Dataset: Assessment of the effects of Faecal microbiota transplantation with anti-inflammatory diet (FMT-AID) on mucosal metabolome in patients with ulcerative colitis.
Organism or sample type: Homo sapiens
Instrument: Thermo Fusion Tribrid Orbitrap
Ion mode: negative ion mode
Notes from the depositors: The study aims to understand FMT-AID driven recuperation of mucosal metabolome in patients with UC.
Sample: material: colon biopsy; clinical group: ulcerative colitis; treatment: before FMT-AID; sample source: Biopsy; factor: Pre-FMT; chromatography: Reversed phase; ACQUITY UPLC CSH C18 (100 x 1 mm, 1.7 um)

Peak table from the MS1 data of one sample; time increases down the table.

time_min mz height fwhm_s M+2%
7.24 587.3049 1.5e4 7 -
7.24 427.2564 7.9e3 9 -
7.24 208.0544 7.8e3 185 -
7.24 325.5376 6.6e3 18 -
7.24 174.9303 5.8e3 12 -
7.27 278.1148 1.2e5 7 -
7.27 541.2994 1.3e4 12 -
7.27 290.1248 8.6e3 11 -
7.27 150.9826 7.7e3 23 -
7.27 319.1401 7.2e3 28 -
7.30 495.2099 9.3e4 7 -
7.30 460.2416 9.2e4 9 -
7.30 486.2208 7.1e4 9 -
7.30 586.7440 4.7e4 7 -
7.30 91.0129 4.5e4 18 -
7.30 261.0294 3.2e4 12 -
7.30 559.2260 3.2e4 9 -
7.30 85.0657 2.2e4 12 -
7.30 145.0504 2.0e4 12 -
7.30 502.2521 1.8e4 9 -
7.30 796.2839 1.7e4 7 -
7.30 213.9940 1.4e4 14 -
7.30 329.0169 1.4e4 14 -
7.30 275.9940 1.2e4 9 -
7.30 293.1144 1.0e4 7 -
7.30 351.1664 8.0e3 21 -
7.30 213.1133 6.7e3 20 -
7.33 701.3004 1.1e5 9 -
7.33 571.2082 7.9e4 9 -
7.33 696.3579 6.3e4 9 -
7.33 746.3376 4.4e4 11 -
7.33 167.0349 3.3e4 9 -
7.33 348.1567 3.1e4 9 -
7.33 323.1250 2.6e4 7 -
7.33 415.2200 1.1e4 11 -
7.36 542.7360 5.0e4 7 -
7.36 276.0991 4.8e4 11 -
7.36 90.9940 4.5e4 25 -
7.36 390.1706 3.9e4 9 -
7.36 342.0920 1.8e4 7 -
7.36 175.0975 1.6e4 11 -
7.36 598.3209 1.6e4 9 -
7.36 673.3531 1.2e4 9 -
7.36 429.2357 1.0e4 11 -
7.36 113.0606 1.0e4 151 -
7.36 89.0338 8.6e3 14 -
7.36 258.9602 7.3e3 62 -
7.36 208.9346 6.2e3 18 -
7.36 196.0615 5.7e3 11 -
7.39 258.0443 4.9e4 71 -
7.39 330.2036 4.2e4 11 -
7.39 528.2679 3.5e4 7 -
7.39 314.2087 3.3e4 9 -
7.39 744.3906 2.4e4 9 -
7.39 367.1038 2.1e4 11 -
7.39 280.9384 2.0e4 110 -
7.39 438.0802 1.9e4 7 -
7.39 89.0150 1.0e4 135 -
7.39 373.1077 8.4e3 48 -
7.39 169.0869 7.5e3 140 -
7.42 436.1728 5.4e4 9 -
7.42 558.2320 3.8e4 7 -
7.42 203.0925 3.1e4 7 -
7.42 321.0942 2.2e4 12 -
7.42 277.1559 2.0e4 9 -
7.42 506.1895 1.8e4 9 -
7.42 230.1035 1.7e4 12 -
7.45 845.8871 7.0e4 7 -
7.45 248.1042 6.5e4 7 -
7.45 300.1930 5.7e4 11 -
7.45 195.0662 2.9e4 11 -
7.45 445.2130 2.2e4 9 -
7.45 889.4036 2.0e4 7 -
7.45 391.1989 1.4e4 7 -
7.45 440.2515 1.3e4 9 -
7.45 537.1841 1.1e4 7 -
7.45 349.1507 8.8e3 21 -
7.45 381.1771 6.7e3 46 -
7.48 172.0978 7.9e4 9 -
7.48 612.7741 2.4e4 7 -
7.48 463.2201 2.2e4 7 -
7.48 308.1254 2.1e4 12 -
7.48 566.2180 1.9e4 7 -
7.48 383.2302 1.4e4 12 -
7.48 141.0556 1.2e4 389 -
7.48 85.0293 6.3e3 21 -
7.51 211.0612 9.1e4 7 -
7.51 247.1188 7.1e4 12 -
7.51 192.0666 5.0e4 11 -
7.51 701.3485 3.0e4 11 -
7.51 261.0981 2.9e4 9 -
7.51 121.0657 2.6e4 9 -
7.51 91.0067 1.3e4 34 -
7.51 423.2617 1.2e4 9 -
7.51 357.2146 1.2e4 36 -
7.51 159.1026 7.0e3 23 -
7.54 275.1039 4.6e4 11 -
7.54 358.1986 2.7e4 20 -
7.54 473.2254 2.3e4 7 -
7.54 145.0504 2.1e4 20 -
7.54 542.2837 1.6e4 9 -
7.54 225.0769 8.2e3 18 -
7.54 339.0392 7.2e3 9 -
7.54 411.1875 6.6e3 11 -
7.54 68.9955 6.2e3 9 -
7.56 525.2357 8.3e4 12 -
7.56 340.2244 5.1e4 9 -
7.56 319.0956 3.6e4 14 -
7.56 487.2048 1.3e4 7 -
7.56 346.1145 1.2e4 12 -
7.56 528.3042 8.2e3 7 -
7.56 273.0019 8.2e3 12 -
7.56 88.0120 7.2e3 16 -
7.56 156.0301 7.2e3 62 -
7.56 174.0560 7.1e3 14 -
7.59 147.0450 1.1e5 9 -
7.59 514.2996 7.0e4 7 -
7.59 250.0334 6.0e4 7 -
7.59 295.0138 4.6e4 9 -
7.59 209.0456 3.6e4 9 -
7.59 301.0308 2.8e4 12 -
7.59 389.1244 2.7e4 9 -
7.59 119.0501 2.6e4 9 -
7.59 247.9784 2.3e4 5 -
7.59 498.2571 2.0e4 9 -
7.59 112.9991 1.9e4 41 -
7.59 363.0013 1.6e4 9 -
7.59 264.9811 9.7e3 11 -
7.59 293.9714 9.5e3 9 -
7.59 657.3109 9.2e3 7 -
7.59 150.9828 8.4e3 28 -
7.59 112.0402 7.9e3 66 -
7.62 181.9917 6.3e4 76 -
7.62 261.1345 5.8e4 12 -
7.62 243.1239 2.0e4 20 -
7.62 275.1138 1.8e4 9 -
7.62 470.2623 1.1e4 7 -
7.62 498.2935 9.3e3 7 -
7.62 117.9248 8.5e3 11 -
7.62 324.0041 6.6e3 7 -
7.65 272.0542 6.4e4 7 -
7.65 616.3316 6.3e4 9 -
7.65 455.2149 4.7e4 9 -
7.65 184.0979 1.4e4 14 -
7.65 334.0248 1.3e4 7 -
7.65 244.1191 9.2e3 9 -
7.68 206.0823 7.2e4 9 -
7.68 283.1189 5.5e4 16 -
7.68 230.9560 5.3e4 229 -
7.68 431.2302 4.6e4 16 -
7.68 700.3524 2.9e4 7 -
7.68 209.0820 1.9e4 9 -
7.68 425.2034 1.0e4 37 -
7.68 595.3103 8.3e3 9 -
7.68 169.0505 7.9e3 18 -
7.68 95.0249 7.4e3 16 -
7.68 174.9604 7.4e3 14 -
7.71 208.0615 6.8e4 34 -
7.71 245.0933 4.1e4 21 -
7.71 872.3838 3.9e4 5 -
7.71 555.3150 2.8e4 9 -
7.71 364.1880 1.2e4 18 -
7.71 174.9304 6.2e3 25 -
7.74 247.0824 5.7e4 9 -
7.74 157.0505 3.7e4 34 -
7.74 674.3524 2.0e4 7 -
7.74 218.0857 1.6e4 7 -
7.74 393.1768 1.4e4 25 -
7.74 391.1987 1.1e4 12 -
7.74 447.2618 8.7e3 7 -
7.74 319.1401 6.5e3 11 -
7.77 144.0454 6.0e4 18 -
7.77 338.1724 4.5e4 11 -
7.77 372.2142 2.2e4 12 -
7.77 441.2357 2.2e4 12 -
7.77 182.9886 1.9e4 62 -
7.77 410.1571 1.2e4 14 -
7.77 214.1085 1.2e4 23 -
7.77 406.1987 1.1e4 7 -
7.77 392.1829 9.7e3 9 -
7.77 228.9941 9.6e3 62 -
7.77 222.9498 9.1e3 16 -
7.77 188.0353 6.9e3 30 -
7.77 385.8736 6.8e3 27 -
7.80 90.9939 4.3e4 34 -
7.80 345.1345 4.2e4 7 -
7.80 189.0768 2.8e4 11 -
7.80 195.0640 2.7e4 9 -
7.80 528.7107 2.7e4 12 -
7.80 188.9863 2.6e4 92 -
7.80 321.1458 1.7e4 7 -
7.80 376.1517 1.3e4 34 -
7.83 138.0195 6.9e4 12 -
7.83 270.0960 4.4e4 7 -
7.83 799.4346 3.6e4 7 -
7.83 625.3208 2.1e4 7 -
7.83 427.2565 1.2e4 12 -
7.83 196.0251 9.8e3 9 -
7.83 489.2359 9.4e3 12 -
7.83 423.1875 8.4e3 23 -
